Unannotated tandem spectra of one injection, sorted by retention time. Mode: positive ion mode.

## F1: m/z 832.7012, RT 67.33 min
strong (> 10 %): [183.9847, 184.9451, 185.9668, 691.7292]
weak (≤ 10 %): [355.0611, 773.6772, 814.8032]

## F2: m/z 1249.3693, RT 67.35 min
strong (> 10 %): [237.0789, 238.0796, 239.0749]
weak (≤ 10 %): [163.0609, 207.0679, 223.0639, 225.0426, 421.9301]

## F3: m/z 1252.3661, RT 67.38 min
strong (> 10 %): [223.0635, 237.0788, 238.0790, 239.0755]
weak (≤ 10 %): [163.0612, 207.0312, 207.0688, 224.0620, 240.0766, 281.0490, 311.0984]

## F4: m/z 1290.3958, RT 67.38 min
strong (> 10 %): [529.5252, 653.5163, 664.6447, 681.8213, 708.6586, 819.5329, 998.8920, 1024.6407, 1062.1389, 1125.1304, 1130.9221, 1133.1913, 1143.7587, 1188.5282, 1233.2174, 1234.2045, 1273.2028, 1274.4491]

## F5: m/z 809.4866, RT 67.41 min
strong (> 10 %): [340.0090, 417.4858, 435.4225, 792.4959]
weak (≤ 10 %): [749.5769, 791.8189]

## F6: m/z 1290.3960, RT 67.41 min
strong (> 10 %): [470.3381, 652.6985, 661.4337, 663.6041, 680.3326, 682.6957, 686.8323, 700.5905, 713.7436, 966.9747, 1127.0828, 1154.9354, 1175.6361, 1202.3062, 1233.1682, 1241.1835, 1243.5236, 1272.4158]

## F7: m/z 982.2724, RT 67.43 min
strong (> 10 %): [147.0653, 149.0446, 207.0320, 221.0840, 225.0425, 239.0946, 266.9987, 281.0506, 282.0510, 283.0479, 285.0087, 299.0609, 326.9635, 341.0171, 342.0174, 343.0152, 355.0691, 359.0280]

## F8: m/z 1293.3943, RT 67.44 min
strong (> 10 %): [587.6656, 657.6978, 667.5355, 682.6343, 691.5055, 698.4974, 709.5987, 740.9653, 874.6512, 1031.0707, 1062.9854, 1131.8030, 1204.9298, 1205.9880, 1234.9808, 1274.8715, 1276.1775, 1284.4304]

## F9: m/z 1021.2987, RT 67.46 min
strong (> 10 %): [300.2788, 311.0139, 388.1147, 409.4217, 493.3574, 584.4055, 611.7345, 613.7208, 659.7446, 765.8704, 823.6871, 878.7801, 922.1860, 961.8330, 964.6217, 1003.1770, 1003.9761, 1012.4599]

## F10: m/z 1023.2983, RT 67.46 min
strong (> 10 %): [461.2690, 587.6367, 671.4663, 708.3593, 766.8474, 778.1665, 829.9768, 836.4340, 853.7531, 875.6732, 905.8963, 962.0288, 962.8796, 963.7157, 964.8414, 966.0353, 1005.9170, 1006.7578]

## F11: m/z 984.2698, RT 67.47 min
strong (> 10 %): [147.0651, 149.0445, 221.0837, 222.0837, 223.0802, 225.0422, 281.0504, 282.0513, 283.0473, 299.0605, 341.0166, 342.0168, 343.0142, 355.0689, 356.0695, 357.0665, 361.0255, 417.0320]

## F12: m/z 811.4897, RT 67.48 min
strong (> 10 %): [183.9766, 339.9804, 341.9871, 417.4511, 419.4649, 435.4775, 436.4457, 437.5208, 751.7048, 752.6132, 767.6861, 793.6612, 794.4977]
weak (≤ 10 %): [340.9862, 627.4800, 628.6462, 768.7033, 792.7245]

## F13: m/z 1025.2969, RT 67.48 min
strong (> 10 %): [588.7830, 603.7014, 606.7128, 668.6282, 803.5425, 814.8900, 835.9187, 852.0234, 879.9163, 937.5018, 940.5980, 950.1547, 963.3122, 964.2297, 965.3093, 981.0643, 1007.1317, 1008.0587]

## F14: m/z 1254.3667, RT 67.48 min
strong (> 10 %): [237.0784, 238.0786, 239.0755, 240.0743]
weak (≤ 10 %): [163.0599, 188.8434, 207.0684, 241.0704, 407.1809, 416.0176, 469.4813, 552.0961, 562.9875, 606.8683, 1162.3925]

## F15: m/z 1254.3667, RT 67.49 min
strong (> 10 %): [1204.5026, 1205.3115]
weak (≤ 10 %): [983.3393]

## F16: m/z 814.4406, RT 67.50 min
strong (> 10 %): [184.0728, 339.2884, 395.3501, 423.3818, 476.3853, 814.4431]
weak (≤ 10 %): [95.0851, 185.0766, 207.9971, 367.3198, 378.4077, 392.2917, 425.3976, 451.4137]

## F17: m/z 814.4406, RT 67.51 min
strong (> 10 %): [392.3003, 476.4341, 814.4514]
weak (≤ 10 %): [183.9908, 339.2658, 364.3396, 390.3409, 420.3563, 423.3906, 448.3708, 451.5332, 474.4121, 629.5974, 673.7617, 755.6019, 795.7650, 796.7065, 797.7177]

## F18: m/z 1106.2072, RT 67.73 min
strong (> 10 %): [552.6080, 553.6107, 554.6133]
weak (≤ 10 %): [296.3311, 297.3342, 555.6153]

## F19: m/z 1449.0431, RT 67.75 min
strong (> 10 %): [573.6890, 574.6411, 575.6158, 577.6340, 601.6310, 602.7474, 847.6083, 848.6089, 849.5847, 850.5640, 855.5734, 856.5714, 872.6532, 873.5988, 874.6045, 875.5819, 876.6489, 877.5577]

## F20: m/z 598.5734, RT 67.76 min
strong (> 10 %): [130.9860, 157.1211, 159.7990, 171.1384, 185.1522, 260.9281, 270.7287, 278.9397, 394.4083, 397.3967, 440.3859, 451.4452, 463.2180, 465.4635, 533.5704, 543.4005, 589.4686]

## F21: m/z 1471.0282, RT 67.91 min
strong (> 10 %): [850.6110, 851.7612, 852.6855, 853.6489, 865.5729, 866.5984, 867.5820, 876.4597, 877.4962, 878.5085, 879.6854, 880.6215, 882.7703, 893.3446, 898.0731, 1215.7927, 1383.1716, 1453.3105]

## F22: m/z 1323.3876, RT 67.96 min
strong (> 10 %): [237.0784, 238.0786]
weak (≤ 10 %): [160.0155, 207.0671, 223.0628, 235.2229, 295.9301, 308.0725, 311.0965, 326.7431, 345.8149, 465.0394, 542.4857, 938.9825, 1101.4891, 1144.7693]

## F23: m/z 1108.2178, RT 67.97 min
strong (> 10 %): [552.6071, 553.6100, 554.6124, 555.6151, 556.6186]
weak (≤ 10 %): [296.3305, 297.3336]

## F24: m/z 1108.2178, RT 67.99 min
strong (> 10 %): [552.7780, 553.7571, 554.6921, 555.6514, 556.6513]

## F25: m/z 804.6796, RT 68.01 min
strong (> 10 %): [184.0089, 605.6353]
weak (≤ 10 %): [663.7204, 745.6146, 786.8611]

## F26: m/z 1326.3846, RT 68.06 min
strong (> 10 %): [237.0786, 238.0792, 239.0751]
weak (≤ 10 %): [149.0447, 163.0599, 207.0677, 221.0829, 223.0623, 240.0782, 281.0513, 311.0992]

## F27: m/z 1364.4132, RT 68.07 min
strong (> 10 %): [549.3776, 575.7224, 727.5042, 781.9937, 799.4745, 813.5946, 882.0265, 886.0153, 1021.5264, 1038.3597, 1124.2051, 1124.9619, 1149.1849, 1201.0306, 1203.5245, 1304.9999, 1307.3486, 1346.5780]

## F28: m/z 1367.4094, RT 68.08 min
strong (> 10 %): [448.4702, 660.8547, 739.6859, 786.4882, 815.9286, 966.0607, 1034.1226, 1096.3108, 1098.1227, 1145.2878, 1218.3737, 1265.3076, 1282.6440, 1289.4718, 1291.1334, 1308.1562, 1316.8994, 1349.5586]

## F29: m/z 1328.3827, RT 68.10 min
strong (> 10 %): [1278.8041, 1279.4210]
weak (≤ 10 %): [1055.1722, 1057.3621, 1277.3300]

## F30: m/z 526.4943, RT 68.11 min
strong (> 10 %): [525.9913, 526.6201]

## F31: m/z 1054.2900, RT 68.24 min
strong (> 10 %): [147.0653, 149.0445, 207.0318, 221.0839, 225.0424, 239.0945, 266.9984, 281.0504, 285.0091, 299.0608, 326.9646, 341.0170, 344.9756, 355.0689, 359.0278, 400.9833, 415.0357, 429.0878]

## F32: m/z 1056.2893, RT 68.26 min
strong (> 10 %): [147.0653, 149.0446, 207.0317, 221.0839, 225.0424, 266.9983, 281.0504, 282.0507, 283.0478, 285.0090, 299.0608, 341.0170, 342.0174, 355.0688, 356.0694, 357.0671, 359.0277, 415.0352]

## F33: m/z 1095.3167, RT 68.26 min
strong (> 10 %): [390.1301, 512.5100, 513.5463, 633.7173, 647.8622, 774.1207, 786.6860, 939.8087, 976.4205, 1008.3182, 1019.1503, 1036.1471, 1037.1238, 1037.9386, 1052.9747, 1078.1978, 1079.0145, 1095.3279]

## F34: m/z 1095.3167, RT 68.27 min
strong (> 10 %): [329.0117, 389.0547, 486.3904, 490.4173, 491.3494, 512.4222, 603.7224, 734.7249, 771.5765, 942.2649, 1007.0644, 1032.9915, 1034.9830, 1035.8595, 1059.0614, 1077.0947, 1077.9504, 1078.8226]

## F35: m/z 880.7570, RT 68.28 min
strong (> 10 %): [579.5931, 581.5897, 605.6454]
weak (≤ 10 %): [553.5782, 820.7537, 821.7457, 863.2029, 863.8216]

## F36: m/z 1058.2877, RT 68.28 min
strong (> 10 %): [147.0653, 149.0445, 207.0316, 221.0839, 222.0840, 223.0802, 225.0424, 281.0503, 282.0509, 283.0474, 299.0607, 341.0165, 342.0173, 343.0148, 355.0689, 356.0695, 357.0667, 361.0249]

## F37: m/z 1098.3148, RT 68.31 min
strong (> 10 %): [390.1151, 487.4523, 512.4531, 634.8263, 648.7461, 712.6594, 713.8394, 738.8414, 786.5038, 924.3168, 1013.6879, 1023.9306, 1036.1127, 1037.1104, 1038.0731, 1039.7504, 1080.0576, 1081.0916]

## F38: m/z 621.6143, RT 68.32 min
strong (> 10 %): [141.0073, 155.0214, 169.0233, 183.0643, 197.1112, 211.0734, 225.1220, 239.2316, 253.2462, 297.2059, 309.2462, 347.3497, 351.3398, 365.3649, 407.3868, 435.4692, 602.6182, 603.6269]

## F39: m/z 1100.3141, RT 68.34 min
strong (> 10 %): [237.0585, 490.4164, 512.5288, 513.5513, 518.3997, 552.7037, 636.6943, 755.4411, 795.6512, 1013.0435, 1040.4847, 1041.2910, 1041.9415, 1050.9717, 1051.7520, 1065.2322, 1082.2388, 1083.0011]

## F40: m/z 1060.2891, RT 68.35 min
strong (> 10 %): [147.0653, 149.0445, 221.0840, 222.0846, 223.0801, 225.0425, 281.0502, 282.0512, 283.0476, 301.0578, 341.0166, 342.0172, 343.0146, 355.0688, 356.0695, 357.0665, 358.0673, 359.0612]

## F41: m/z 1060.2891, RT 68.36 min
strong (> 10 %): [266.9902, 281.0495, 282.0417, 283.0234, 284.0316, 343.1525, 355.1146, 356.1156, 357.1031, 358.0823, 359.0851, 430.1456, 431.1266, 432.1273, 433.1540, 505.2001, 506.1772, 507.1753]

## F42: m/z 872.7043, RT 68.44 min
strong (> 10 %): [183.9944, 543.5151]
weak (≤ 10 %): [351.2487, 504.3943, 544.5392, 589.5226, 608.5279, 617.5587, 618.5851, 643.5229, 644.5127, 671.6586, 687.7210, 731.7808, 813.7126, 853.9009, 854.9544]

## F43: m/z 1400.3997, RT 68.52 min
strong (> 10 %): [237.0788, 238.0792, 239.0752]
weak (≤ 10 %): [149.0445, 163.0602, 207.0318, 207.0683, 223.0635, 225.0440, 281.0505, 311.0969]

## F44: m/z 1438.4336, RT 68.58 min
strong (> 10 %): [589.5944, 590.6515, 603.7146, 811.6475, 827.8098, 837.7167, 849.6498, 850.6746, 851.6296, 863.4272, 864.5265, 865.8273, 874.7295, 875.7427, 876.9181, 877.6064, 878.8436, 1421.8212]

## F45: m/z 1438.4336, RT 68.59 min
strong (> 10 %): [561.6570, 562.3509, 575.5585, 589.6106, 811.6466, 835.5502, 836.7372, 837.7142, 849.6233, 850.6307, 851.5214, 863.5797, 864.6346, 875.6023, 877.4631, 1184.0630, 1407.8912, 1421.2662]

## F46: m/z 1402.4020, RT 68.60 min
strong (> 10 %): [207.0675, 237.0784, 238.0794, 239.0750]
weak (≤ 10 %): [223.0633, 238.8406, 240.0784, 281.0527, 313.0944, 843.7360, 1205.9031, 1210.3229]

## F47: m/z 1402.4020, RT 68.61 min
strong (> 10 %): [1352.4674, 1353.3212]
weak (≤ 10 %): [1129.2731, 1131.2825]

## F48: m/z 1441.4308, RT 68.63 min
strong (> 10 %): [591.7059, 603.7789, 677.1605, 837.6229, 838.6168, 849.6121, 850.5934, 851.6334, 852.6561, 864.7498, 865.5665, 866.9126, 877.6147, 878.6064, 1191.5708, 1248.0770, 1353.6758, 1383.1931]

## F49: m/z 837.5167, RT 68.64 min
strong (> 10 %): [339.9691, 445.4594, 463.4633, 778.6940, 820.3147]
weak (≤ 10 %): [777.8566]

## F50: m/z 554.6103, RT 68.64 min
strong (> 10 %): [296.3311, 297.3340, 535.6007, 554.6132]
weak (≤ 10 %): [298.3376, 300.3257, 301.3291, 536.6035]

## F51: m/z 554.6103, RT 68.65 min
strong (> 10 %): [296.5550, 297.5223, 535.8789]

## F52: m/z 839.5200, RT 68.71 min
strong (> 10 %): [340.0063, 342.0322, 445.4960, 447.5207, 463.5035, 465.5546, 564.6353, 762.6093, 779.7422, 780.8433, 792.6867, 795.6766, 821.9677, 822.6545]
weak (≤ 10 %): [341.0211, 563.6630, 654.6620, 796.7866]

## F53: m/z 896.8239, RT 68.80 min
strong (> 10 %): [146.9816, 184.0729, 207.9977]
weak (≤ 10 %): [185.0766, 689.6395, 691.6526, 711.6248, 713.6300]

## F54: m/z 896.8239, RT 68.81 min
strong (> 10 %): [455.2762, 569.5891, 599.6556, 615.5704, 621.7002, 625.6327, 641.4572, 689.8151, 711.7803, 713.8077, 749.6959, 811.8632, 836.7071, 837.8215, 838.8316, 861.9008, 879.0079, 879.8536]

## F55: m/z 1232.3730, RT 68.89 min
strong (> 10 %): [311.0636, 355.1130, 371.1426, 607.0810, 679.8517, 680.7886, 903.3271, 1125.5872, 1205.3044, 1214.2015, 1215.1741]
weak (≤ 10 %): [459.2081, 617.5368, 681.4031, 829.3651, 1051.1989, 1172.9720, 1200.1831]

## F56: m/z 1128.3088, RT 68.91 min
strong (> 10 %): [147.0652, 149.0445, 207.0316, 221.0839, 222.0840, 225.0423, 239.0944, 266.9983, 281.0503, 282.0506, 285.0089, 299.0607, 341.0170, 342.0172, 355.0688, 356.0696, 359.0277, 415.0355]

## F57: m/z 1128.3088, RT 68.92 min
strong (> 10 %): [147.0653, 149.0445, 207.0318, 221.0839, 225.0423, 239.0945, 266.9984, 281.0504, 285.0089, 299.0608, 326.9647, 341.0170, 344.9755, 355.0689, 359.0277, 400.9834, 415.0358, 429.0875]

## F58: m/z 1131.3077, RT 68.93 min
strong (> 10 %): [147.0654, 149.0446, 207.0320, 221.0840, 222.0842, 225.0424, 239.0946, 266.9982, 281.0507, 282.0512, 299.0610, 341.0170, 342.0176, 343.0152, 355.0692, 356.0696, 357.0669, 359.0280]

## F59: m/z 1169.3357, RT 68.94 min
strong (> 10 %): [387.7870, 532.4575, 534.4294, 562.4635, 585.5201, 587.4005, 930.5992, 993.9746, 1021.9680, 1082.9937, 1110.1541, 1110.8627, 1112.3373, 1113.0796, 1126.9250, 1134.7247, 1152.0132, 1153.0721]

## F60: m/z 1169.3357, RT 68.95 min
strong (> 10 %): [557.8440, 558.6842, 560.6183, 561.6179, 562.5656, 585.5770, 586.4705, 608.5143, 1109.0800, 1110.1038, 1124.3226, 1151.2185, 1152.2451, 1153.3168]
weak (≤ 10 %): [529.5330, 556.6581, 1094.9731, 1107.5216]

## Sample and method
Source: Homo sapiens
Mass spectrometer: LTQ Orbitrap Velos
Time: 7 hours
Material: Calu-3 2B4 cells
Method: lipidomics, positive mode
Treatment: mock infection
Data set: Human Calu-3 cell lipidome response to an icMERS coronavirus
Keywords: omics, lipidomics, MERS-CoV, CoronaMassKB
